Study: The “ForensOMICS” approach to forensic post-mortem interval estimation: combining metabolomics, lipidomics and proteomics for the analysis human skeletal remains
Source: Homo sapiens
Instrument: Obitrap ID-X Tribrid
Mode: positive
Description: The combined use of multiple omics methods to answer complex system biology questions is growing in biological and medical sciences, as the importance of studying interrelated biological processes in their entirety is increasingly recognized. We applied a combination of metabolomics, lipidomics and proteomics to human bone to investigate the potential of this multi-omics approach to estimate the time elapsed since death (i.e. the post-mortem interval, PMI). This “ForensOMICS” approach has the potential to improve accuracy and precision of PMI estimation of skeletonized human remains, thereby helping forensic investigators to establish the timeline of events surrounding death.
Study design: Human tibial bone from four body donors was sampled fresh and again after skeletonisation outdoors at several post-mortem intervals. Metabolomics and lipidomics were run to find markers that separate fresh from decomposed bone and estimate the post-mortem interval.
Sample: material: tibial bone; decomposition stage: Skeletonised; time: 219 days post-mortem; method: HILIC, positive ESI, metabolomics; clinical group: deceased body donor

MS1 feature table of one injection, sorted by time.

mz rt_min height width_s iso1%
172.152 2.48 3.0e4 35 -
687.430 2.49 1.0e5 5 -
279.231 2.49 5.6e4 12 -
152.099 2.49 5.1e4 12 -
107.070 2.49 4.4e4 10 -
190.097 2.49 4.3e4 5 -
170.969 2.49 4.2e4 17 -
122.060 2.49 3.8e4 3 -
204.138 2.49 3.6e4 12 -
115.123 2.49 3.3e4 6 -
228.232 2.49 3.1e4 22 -
152.081 2.50 1.0e5 9 -
523.000 2.50 6.4e4 10 63
643.906 2.50 5.3e4 6 -
493.649 2.50 5.3e4 5 76
552.351 2.50 4.6e4 11 -
567.026 2.51 5.8e4 5 -
732.459 2.51 3.5e4 4 -
212.118 2.52 1.1e5 5 -
253.190 2.52 6.5e4 6 -
797.495 2.52 3.8e4 4 -
358.207 2.54 4.1e4 17 -
552.684 2.54 3.3e4 4 -
165.138 2.55 1.1e5 7 -
150.127 2.55 1.1e5 6 -
537.675 2.55 7.0e4 5 -
153.138 2.55 4.5e4 7 -
567.360 2.55 4.3e4 3 -
666.467 2.55 4.2e4 10 -
216.084 2.55 3.7e4 5 -
194.081 2.55 3.5e4 6 -
149.107 2.55 3.2e4 5 -
543.339 2.55 3.2e4 6 63
564.070 2.55 3.1e4 11 -
797.997 2.55 2.9e4 5 -
178.122 2.56 1.2e5 6 -
227.175 2.56 8.9e4 18 -
303.202 2.56 6.1e4 10 -
519.041 2.56 4.1e4 5 -
685.564 2.56 4.0e4 25 -
